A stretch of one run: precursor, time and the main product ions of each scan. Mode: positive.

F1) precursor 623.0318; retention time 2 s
125.9900 (4)
204.9767 (4)
269.9370 (6)
287.9427 (5)
289.9430 (9)
290.9342 (4)
291.9385 (5)
309.9524 (4)
311.9462 (4)
329.9493 (5)
331.9533 (16)
349.9625 (4)
351.9585 (11)
353.9594 (5)
391.9761 (5)
393.9713 (26)
413.9766 (18)
415.9698 (16)
455.9883 (21)
457.9816 (8)
475.9950 (31)
477.9899 (44)
478.9883 (5)
540.0055 (100)
541.0103 (14)
558.0168 (35)
559.0283 (4)
623.0305 (87)

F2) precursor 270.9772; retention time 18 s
105.0049 (6)
124.0498 (5)
126.0627 (7)
135.0033 (100)
136.0473 (5)
137.0403 (6)
142.9820 (8)
156.0400 (8)
158.0303 (9)
160.0310 (6)
164.0693 (5)
203.0187 (20)
204.0260 (5)
210.0938 (5)
214.0032 (15)
225.0350 (5)
239.1423 (6)

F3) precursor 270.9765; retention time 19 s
105.0046 (13)
108.0850 (5)
134.9736 (14)
135.0036 (100)
135.9876 (4)
136.0465 (6)
140.0870 (5)
142.9827 (8)
143.9826 (5)
156.0485 (4)
158.0261 (5)
178.9643 (4)
183.1060 (4)
203.0181 (16)
205.0657 (5)

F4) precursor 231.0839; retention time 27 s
96.0837 (6)
107.0188 (6)
112.0637 (6)
112.0837 (6)
112.9897 (6)
113.0630 (19)
114.0668 (23)
115.0507 (10)
115.0747 (8)
132.0762 (8)
137.1090 (8)
140.0463 (9)
142.0861 (66)
143.0898 (13)
151.0837 (6)
165.0664 (6)
168.0563 (8)
173.0829 (6)
183.1148 (8)
184.1022 (7)
187.0897 (6)
188.0398 (8)
198.0737 (10)
211.1214 (6)
215.0785 (6)
229.1010 (7)
229.1546 (60)
231.0825 (100)

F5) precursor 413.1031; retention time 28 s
176.0659 (3)
184.0737 (4)
221.0258 (4)
237.0728 (100)
238.0769 (10)
253.0641 (3)
280.0904 (4)
300.1573 (3)
413.1027 (12)

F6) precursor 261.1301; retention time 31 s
99.9935 (3)
101.0222 (3)
104.0973 (3)
110.0210 (4)
111.0567 (5)
114.0679 (4)
123.0789 (3)
124.9986 (3)
130.0669 (3)
136.0849 (3)
138.0526 (3)
140.0771 (4)
144.0969 (4)
149.0517 (3)
154.0974 (5)
171.0815 (3)
176.0738 (8)
184.0769 (12)
185.0622 (4)
186.0854 (3)
198.0812 (5)
202.0455 (3)
215.1353 (4)
217.0959 (19)
218.0518 (3)
228.0879 (3)
244.1024 (3)
261.1299 (100)

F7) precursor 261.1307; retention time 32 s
99.0649 (3)
100.0386 (3)
105.0034 (4)
111.0810 (2)
114.0693 (9)
124.9827 (4)
125.0047 (3)
126.0605 (3)
132.1001 (3)
134.9663 (3)
134.9972 (3)
139.0462 (3)
144.0773 (3)
144.1050 (4)
147.1179 (3)
159.9967 (2)
167.0645 (3)
169.0781 (3)
170.1015 (4)
176.0732 (4)
184.0704 (3)
185.0803 (6)
186.0847 (7)
200.1003 (3)
205.0805 (2)
215.1351 (7)
217.0972 (17)
261.1274 (100)

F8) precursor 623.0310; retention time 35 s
269.9343 (6)
280.0928 (5)
287.9515 (11)
289.9438 (8)
290.0088 (5)
309.9572 (5)
311.9482 (6)
331.9466 (14)
351.9620 (10)
371.9719 (5)
373.9622 (6)
393.9711 (31)
411.9807 (6)
413.9401 (6)
413.9781 (19)
415.9735 (15)
445.1416 (9)
451.2182 (10)
455.9911 (20)
457.9792 (7)
475.9911 (24)
477.9891 (49)
478.9768 (5)
540.0066 (99)
541.0092 (13)
558.0170 (32)
559.0240 (5)
623.0321 (100)

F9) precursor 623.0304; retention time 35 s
245.9358 (6)
269.9371 (7)
289.9483 (9)
290.9280 (6)
291.9377 (6)
331.9518 (12)
333.9444 (5)
351.9581 (7)
352.9444 (7)
353.9587 (9)
371.9641 (7)
391.9792 (7)
393.9721 (27)
413.9828 (12)
415.9584 (16)
445.1306 (7)
451.2150 (14)
455.9848 (25)
457.9790 (10)
475.9924 (30)
477.9888 (39)
478.9722 (7)
540.0050 (100)
541.0044 (13)
557.9396 (6)
558.0145 (40)
559.0127 (7)
623.0350 (97)

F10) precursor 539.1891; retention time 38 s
221.0150 (4)
280.0936 (6)
305.1585 (13)
363.1620 (100)
364.1661 (18)
536.1761 (9)
537.1827 (3)
539.1922 (10)

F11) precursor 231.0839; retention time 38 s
98.0308 (5)
111.0355 (9)
111.0755 (4)
114.0673 (5)
116.0841 (5)
130.0520 (5)
130.0697 (8)
137.1033 (6)
138.0550 (5)
140.1288 (4)
141.0380 (6)
142.0232 (4)
142.0529 (6)
165.1174 (5)
172.0755 (6)
173.0795 (10)
184.0605 (4)
187.0901 (6)
188.0891 (6)
229.1122 (7)
229.1451 (8)
231.0821 (100)

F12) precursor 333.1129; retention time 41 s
120.0294 (5)
139.0883 (7)
140.0832 (8)
170.0830 (6)
176.0725 (5)
181.0650 (8)
184.9681 (5)
203.9558 (5)
206.0854 (6)
207.0888 (5)
213.0591 (5)
224.1200 (7)
229.0761 (7)
239.1477 (5)
243.1194 (5)
267.1432 (6)
269.0971 (7)
275.1064 (52)
276.1114 (8)
304.1501 (5)
333.1121 (100)

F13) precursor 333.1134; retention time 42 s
105.0533 (5)
112.0413 (5)
114.0655 (6)
122.0616 (5)
148.0453 (6)
155.0684 (5)
160.0744 (8)
176.0758 (5)
177.0151 (6)
178.0878 (6)
180.0483 (5)
180.9038 (5)
185.0753 (5)
206.0780 (6)
211.0264 (5)
214.0098 (5)
222.1184 (5)
237.0627 (5)
244.0310 (5)
257.0548 (6)
258.0715 (5)
270.2086 (5)
275.1083 (54)
276.1195 (9)
288.1204 (5)
289.1207 (5)
331.2081 (9)
333.1135 (100)

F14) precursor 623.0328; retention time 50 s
287.9503 (5)
289.9447 (6)
290.9277 (5)
291.9387 (4)
309.9436 (4)
311.9448 (4)
329.9581 (4)
331.9527 (15)
333.9568 (5)
351.9554 (7)
352.9470 (3)
353.9591 (5)
373.9572 (5)
393.9706 (17)
395.9703 (4)
413.9780 (14)
415.9693 (12)
455.9891 (18)
456.9939 (4)
457.9817 (5)
475.9948 (23)
477.9882 (38)
478.9968 (6)
540.0061 (100)
541.0134 (14)
558.0157 (31)
559.0212 (4)
623.0294 (95)

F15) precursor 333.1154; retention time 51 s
100.1096 (3)
107.0544 (4)
120.0113 (3)
122.0032 (3)
124.0394 (3)
132.0821 (8)
138.0269 (6)
154.0659 (3)
156.0647 (4)
160.0837 (8)
167.0463 (5)
176.0711 (8)
177.0699 (4)
183.0343 (3)
184.0419 (3)
191.0509 (3)
194.0706 (4)
196.0207 (3)
206.0808 (31)
207.0870 (5)
213.0519 (5)
217.1142 (3)
269.1067 (3)
275.1100 (50)
276.1158 (4)
287.1094 (4)
289.1076 (3)
333.1165 (100)

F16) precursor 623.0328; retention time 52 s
125.9926 (4)
204.9734 (3)
267.9379 (4)
269.9366 (4)
289.9395 (8)
290.9294 (4)
291.9377 (5)
329.9554 (4)
331.9543 (9)
333.9540 (4)
351.9610 (9)
353.9562 (5)
373.9649 (4)
393.9720 (24)
395.9718 (4)
413.9770 (18)
414.9661 (4)
415.9704 (16)
455.9250 (4)
455.9847 (20)
457.9813 (6)
475.9933 (21)
477.9899 (34)
478.9850 (5)
540.0044 (100)
541.0102 (13)
558.0156 (32)
623.0315 (91)

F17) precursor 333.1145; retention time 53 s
100.1119 (6)
102.0566 (3)
112.0786 (3)
113.0113 (4)
150.0518 (6)
158.0838 (4)
160.0717 (8)
161.0929 (3)
176.0699 (5)
177.0661 (3)
182.0903 (4)
183.0761 (3)
184.0690 (5)
191.0536 (3)
196.0753 (3)
206.0775 (7)
207.0706 (4)
217.1017 (6)
251.0486 (5)
255.1072 (4)
258.0468 (4)
274.0837 (3)
275.0411 (5)
275.1096 (55)
276.1134 (10)
333.1162 (100)

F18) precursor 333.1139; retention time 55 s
100.1078 (4)
119.0893 (3)
123.0590 (3)
124.0748 (3)
133.0382 (3)
156.0664 (4)
160.0737 (6)
169.1133 (3)
171.0261 (3)
183.0346 (4)
189.0955 (4)
192.0876 (3)
206.0856 (7)
214.0217 (4)
217.1105 (8)
218.0711 (5)
243.0916 (4)
254.1026 (3)
255.1325 (3)
259.0378 (4)
268.1290 (3)
275.0326 (3)
275.1085 (66)
276.1056 (6)
284.0894 (3)
287.1089 (4)
289.1128 (4)
333.1169 (100)

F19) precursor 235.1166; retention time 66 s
98.0768 (7)
105.0033 (6)
107.0532 (9)
120.0182 (13)
120.0449 (100)
121.0298 (13)
125.0243 (5)
136.0513 (5)
160.0806 (14)
160.1056 (7)
162.0569 (18)
163.0882 (8)

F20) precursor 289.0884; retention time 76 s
96.0426 (2)
111.1175 (2)
114.0644 (6)
126.0725 (2)
133.0500 (2)
138.0704 (2)
139.0949 (2)
141.0745 (3)
144.0619 (2)
156.1083 (2)
164.0265 (2)
186.0842 (2)
187.0712 (3)
199.1221 (5)
214.1086 (3)
215.1022 (5)
217.0377 (2)
227.1216 (4)
231.0818 (60)
232.0908 (10)
245.1314 (4)
246.1237 (2)
273.1258 (8)
289.0885 (100)

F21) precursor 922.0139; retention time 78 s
254.0944 (1)
298.1348 (1)
466.1521 (1)
504.0898 (1)
565.9586 (2)
789.9424 (1)
789.9795 (3)
922.0164 (100)

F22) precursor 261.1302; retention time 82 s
97.0646 (8)
105.0350 (8)
105.0743 (5)
130.0665 (10)
139.0475 (7)
157.0732 (7)
164.9866 (6)
190.0815 (8)
203.0817 (6)
217.1352 (6)
219.8750 (5)
261.1303 (100)

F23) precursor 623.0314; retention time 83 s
269.9368 (4)
287.9491 (5)
289.9418 (7)
290.9310 (4)
311.9470 (4)
331.9562 (12)
333.9475 (5)
351.9564 (6)
353.9584 (6)
373.9698 (5)
393.9711 (20)
395.9647 (5)
413.9781 (14)
415.9718 (14)
416.9597 (4)
455.9869 (21)
457.9800 (5)
475.9929 (22)
477.9874 (36)
478.9906 (6)
540.0064 (100)
541.0036 (15)
558.0151 (31)
559.0239 (5)
623.0314 (98)

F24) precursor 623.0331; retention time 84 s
125.9899 (4)
204.9755 (4)
269.9369 (5)
287.9446 (4)
289.9426 (9)
290.9286 (3)
329.9557 (5)
331.9534 (12)
333.9484 (5)
351.9621 (11)
353.9515 (4)
373.9602 (4)
393.9693 (21)
395.9679 (5)
411.9842 (4)
413.9745 (12)
415.9712 (16)
455.9841 (19)
457.9821 (6)
475.9937 (21)
477.9865 (34)
478.9771 (5)
539.8937 (4)
540.0056 (100)
541.0100 (13)
558.0187 (32)
559.0178 (5)
623.0325 (95)

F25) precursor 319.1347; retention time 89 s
261.1309 (43)
262.1362 (6)
303.1358 (2)
319.1348 (100)

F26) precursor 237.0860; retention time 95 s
105.0338 (3)
120.0430 (100)
120.0849 (4)
121.0124 (6)
121.0319 (12)
121.0474 (14)
132.0801 (7)
136.0524 (5)
160.0876 (3)
162.0529 (30)
177.0760 (3)
206.0880 (4)

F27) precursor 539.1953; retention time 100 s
105.0350 (7)
109.0686 (4)
160.0872 (3)
169.9836 (4)
185.0867 (3)
220.0993 (3)
225.9728 (4)
287.0047 (3)
289.1307 (4)
305.1235 (5)
305.1536 (11)
355.0671 (4)
362.0866 (4)
363.0546 (7)
363.0874 (11)
363.1628 (100)
364.0571 (3)
364.1585 (15)
365.1774 (6)
539.1913 (8)

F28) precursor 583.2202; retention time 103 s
186.0472 (4)
220.0524 (4)
224.0247 (23)
276.1248 (3)
277.1325 (4)
298.0975 (4)
349.1684 (4)
349.1985 (4)
352.1266 (4)
357.0385 (5)
370.1018 (6)
402.0655 (4)
405.1125 (6)
407.1339 (17)
407.1873 (100)
408.1732 (13)
408.1949 (17)
558.0217 (6)
583.2195 (9)

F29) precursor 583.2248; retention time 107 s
192.0180 (5)
224.0306 (6)
225.1126 (4)
236.0935 (4)
255.1082 (4)
349.1840 (13)
350.1640 (4)
360.0481 (4)
387.1611 (4)
404.1322 (4)
407.0938 (6)
407.1264 (14)
407.1833 (100)
408.1882 (21)
409.1657 (5)
456.0114 (5)
583.2230 (8)

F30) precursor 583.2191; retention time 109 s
126.0747 (3)
135.0236 (3)
186.0627 (3)
269.0298 (4)
327.1024 (4)
333.2361 (3)
349.1792 (9)
353.1144 (3)
375.0444 (3)
407.1857 (100)
408.1955 (27)
409.1971 (5)
411.9765 (3)

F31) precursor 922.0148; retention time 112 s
147.1182 (2)
158.0511 (1)
177.0405 (1)
197.0946 (1)
219.0583 (1)
280.1117 (1)
284.8615 (1)
303.8965 (1)
427.1802 (2)
441.1476 (1)
565.9733 (2)
586.9236 (1)
678.9604 (1)
706.0853 (1)
790.0211 (2)
790.9841 (2)
922.0120 (100)

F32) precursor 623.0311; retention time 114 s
125.9925 (4)
204.9746 (5)
269.9383 (6)
289.9421 (7)
290.9276 (5)
291.9408 (4)
329.9566 (4)
331.9514 (14)
333.9487 (5)
341.1203 (6)
351.9581 (11)
353.9515 (4)
373.9612 (6)
393.9704 (23)
395.9628 (4)
413.9718 (17)
415.9669 (12)
416.9559 (4)
455.9911 (22)
457.9882 (6)
475.9901 (28)
477.9872 (37)
478.9894 (6)
540.0054 (100)
541.0115 (14)
558.0188 (32)
559.0162 (5)
623.0323 (88)

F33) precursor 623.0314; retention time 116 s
125.9917 (5)
269.9352 (7)
287.9451 (4)
289.9416 (8)
291.9404 (5)
329.9581 (4)
331.9556 (14)
333.9503 (4)
351.9599 (11)
352.9494 (5)
353.9578 (5)
373.9653 (4)
393.9718 (20)
395.9694 (5)
413.9752 (14)
415.9719 (12)
416.9554 (4)
455.9856 (23)
457.9862 (5)
475.9904 (23)
476.9974 (4)
477.9861 (33)
478.9904 (6)
540.0070 (100)
541.0059 (11)
558.0155 (35)
559.0198 (4)
623.0308 (90)

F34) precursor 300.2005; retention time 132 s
98.0598 (4)
102.0136 (5)
103.0353 (6)
103.0804 (4)
104.0305 (5)
104.0461 (8)
107.0676 (5)
114.0556 (4)
131.0807 (4)
132.0865 (5)
133.0511 (6)
133.0856 (100)
134.0955 (5)
151.0911 (5)
177.0789 (4)
177.1086 (34)
178.0995 (4)
184.0833 (4)
195.1243 (18)
198.0863 (4)
221.0925 (4)
221.1438 (8)
239.1447 (23)
240.0555 (4)
283.1308 (4)
283.1747 (30)
284.1728 (8)
285.1875 (6)

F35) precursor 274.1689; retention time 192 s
98.0548 (6)
102.0665 (6)
109.0777 (7)
115.0399 (6)
121.0988 (8)
124.0832 (10)
126.0880 (7)
131.0703 (8)
133.0547 (8)
133.0859 (100)
134.0899 (6)
139.0423 (7)
139.0869 (6)
144.0306 (5)
145.0975 (7)
159.1010 (7)
160.1051 (6)
163.0937 (5)
163.1229 (13)
173.1425 (5)
177.1165 (29)
184.0734 (8)
207.1099 (6)
213.1299 (6)
214.1044 (7)
229.0896 (9)
239.1516 (25)
260.1021 (6)

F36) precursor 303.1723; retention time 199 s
102.0681 (9)
103.0390 (76)
103.0724 (9)
113.0629 (11)
131.0692 (10)
133.0859 (58)
134.0898 (7)
141.1040 (8)
162.0530 (8)
170.0797 (15)
177.1125 (24)
198.0797 (7)
200.1094 (10)
212.0972 (14)
213.1010 (18)
226.0732 (38)
227.0821 (16)
227.1172 (24)
228.1032 (13)
229.0994 (15)
239.1503 (9)
240.0901 (20)
241.0950 (100)
242.1022 (30)
255.1119 (49)
256.0963 (99)
257.1002 (14)
283.1057 (21)

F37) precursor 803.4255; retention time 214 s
103.0394 (1)
133.0873 (1)
177.1129 (1)
182.0817 (1)
745.4222 (1)
803.4258 (100)

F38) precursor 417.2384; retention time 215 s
102.0646 (8)
103.0389 (100)
114.0656 (10)
131.0677 (13)
133.0868 (95)
134.0912 (11)
144.0799 (8)
147.0621 (20)
152.0708 (9)
163.1019 (12)
175.0929 (12)
176.0703 (7)
177.1125 (49)
182.0741 (8)
191.0860 (14)
195.0916 (7)
199.0914 (9)
207.1239 (17)
219.1232 (7)
221.1375 (13)
231.0878 (8)
235.1219 (13)
283.1747 (10)
285.0661 (7)
300.1093 (7)

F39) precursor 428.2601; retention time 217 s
102.0669 (11)
103.0393 (17)
111.0735 (4)
117.0896 (4)
124.0816 (5)
131.0707 (5)
133.0861 (100)
134.0908 (11)
146.0960 (3)
175.0966 (4)
177.1123 (39)
178.1161 (5)
221.1364 (5)
239.1477 (8)
255.2152 (3)
283.1743 (5)

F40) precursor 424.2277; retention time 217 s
103.0394 (100)
103.0749 (17)
104.0460 (8)
117.0924 (7)
121.0836 (19)
126.0221 (10)
131.0704 (9)
133.0868 (70)
134.0900 (9)
135.0881 (8)
147.0677 (21)
151.0693 (6)
160.0454 (8)
175.0913 (7)
177.1108 (49)
191.0940 (15)
201.0660 (12)
201.1176 (6)
207.1199 (11)
221.1352 (12)
235.1155 (17)
269.0967 (6)
283.1056 (6)
283.1558 (7)
297.1509 (8)
319.1022 (7)
421.1777 (6)
422.1606 (25)

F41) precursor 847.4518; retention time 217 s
103.0358 (2)
164.0718 (3)
182.0816 (7)
255.1107 (9)
256.1138 (2)
257.1247 (2)
289.1552 (2)
301.1163 (50)
302.1170 (6)
307.1668 (2)
311.1342 (2)
333.1425 (2)
337.2560 (5)
339.2651 (2)
462.2639 (13)
463.2700 (4)
464.2844 (2)
480.2814 (3)
789.4579 (2)
808.0061 (2)
847.4556 (100)

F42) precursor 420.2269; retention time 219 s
103.0394 (65)
103.0773 (15)
105.0462 (7)
130.0919 (5)
131.0724 (11)
133.0877 (23)
147.0565 (7)
147.1040 (6)
159.1076 (9)
176.0682 (9)
177.1158 (8)
178.1138 (7)
206.0333 (7)
221.1467 (10)
257.1355 (12)
263.1387 (6)
275.1174 (6)
309.1292 (5)
319.1288 (16)
319.1613 (8)
320.1353 (7)
324.1749 (5)
361.1776 (7)
363.1091 (5)
363.1698 (9)
377.1400 (100)
378.1357 (22)
418.2277 (5)

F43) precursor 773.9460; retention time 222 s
337.2507 (15)
338.2547 (4)
462.2656 (100)
463.2691 (30)
464.2679 (9)
480.2760 (43)
481.2794 (13)
482.2782 (4)
498.2862 (27)
499.2892 (8)
516.2974 (11)
517.3007 (3)

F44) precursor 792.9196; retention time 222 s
319.2409 (3)
337.2516 (17)
338.2538 (5)
462.2654 (100)
463.2692 (30)
464.2662 (9)
480.2760 (33)
481.2791 (10)
482.2790 (3)
498.2878 (17)
499.2900 (5)
500.2158 (11)
501.2184 (4)
516.2981 (5)
518.2224 (4)
554.2453 (6)

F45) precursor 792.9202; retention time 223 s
319.2409 (3)
337.2510 (19)
338.2545 (5)
462.2656 (100)
463.2697 (31)
464.2673 (9)
480.2764 (33)
481.2791 (10)
482.2796 (3)
498.2866 (15)
499.2908 (5)
500.2133 (12)
501.2190 (3)
516.2983 (3)
518.2266 (5)
554.2471 (7)

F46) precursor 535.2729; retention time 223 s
126.0230 (8)
208.0637 (8)
209.1308 (4)
213.1637 (5)
227.1418 (7)
227.1797 (4)
319.2382 (8)
337.2530 (31)
338.2526 (10)
462.2658 (100)
463.2700 (35)
464.2665 (12)
480.2768 (6)
481.2412 (4)
500.2145 (36)
501.2169 (12)
502.2201 (4)
518.2267 (21)
519.2284 (6)

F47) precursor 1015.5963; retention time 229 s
337.2512 (16)
338.2551 (4)
462.2657 (100)
463.2690 (30)
464.2787 (32)
465.2817 (9)
480.2747 (34)
481.2816 (11)
482.2856 (6)
498.2869 (20)
499.2888 (6)
516.2938 (7)

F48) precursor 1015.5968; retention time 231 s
337.2523 (14)
338.2555 (4)
462.2657 (100)
463.2701 (26)
464.2784 (31)
465.2860 (8)
480.2759 (32)
481.2790 (11)
482.2889 (6)
498.2887 (19)
499.2927 (5)
516.2968 (5)

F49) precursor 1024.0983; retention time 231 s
337.2559 (5)
462.2668 (88)
463.2707 (25)
464.2754 (25)
465.2729 (5)
480.2764 (79)
481.2786 (24)
482.2796 (13)
483.2872 (6)
498.2878 (100)
499.2907 (34)
500.2918 (15)
516.2986 (69)
517.3019 (20)
518.2906 (6)
1014.5957 (3)
1015.5953 (10)
1016.5551 (4)
1016.6147 (3)
1017.6020 (3)

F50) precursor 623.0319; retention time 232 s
125.9909 (4)
269.9365 (5)
287.9481 (6)
289.9454 (7)
290.9268 (4)
291.9415 (5)
329.9554 (5)
331.9504 (11)
333.9493 (4)
351.9606 (10)
352.9452 (4)
353.9543 (4)
373.9641 (4)
393.9711 (25)
395.9671 (4)
413.9759 (14)
415.9703 (16)
455.9851 (21)
457.9860 (6)
475.9941 (25)
477.9877 (39)
478.9811 (5)
540.0055 (100)
541.0103 (11)
558.0169 (30)
559.0221 (4)
623.0316 (98)

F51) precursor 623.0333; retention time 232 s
245.9391 (4)
287.9449 (4)
289.9413 (7)
290.9316 (4)
291.9370 (5)
311.9466 (4)
331.9521 (11)
333.9476 (4)
351.9597 (9)
353.9501 (5)
373.9652 (5)
391.9738 (5)
393.9695 (22)
395.9691 (4)
411.9801 (4)
413.9753 (15)
415.9706 (16)
416.9571 (4)
455.9871 (19)
457.9825 (7)
475.9930 (26)
477.9885 (41)
478.9885 (6)
540.0039 (100)
541.0101 (13)
558.0156 (39)
559.0212 (4)
623.0309 (98)

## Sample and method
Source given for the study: animalia
Acquired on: maXis
Preparation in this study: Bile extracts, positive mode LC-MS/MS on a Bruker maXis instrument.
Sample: method: positive mode LC-MS/MS, maXis; material: bile
Dataset: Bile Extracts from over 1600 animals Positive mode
